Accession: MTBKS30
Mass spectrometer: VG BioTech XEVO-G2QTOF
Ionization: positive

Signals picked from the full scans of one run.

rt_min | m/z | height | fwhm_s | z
5.85 | 483.203 | 1.7e3 | 5 | -
5.86 | 609.163 | 1.3e3 | 5 | -
5.86 | 447.157 | 4.8e1 | 22 | -
5.87 | 611.163 | 1.1e2 | 4 | -
5.90 | 591.151 | 1.1e2 | 5 | -
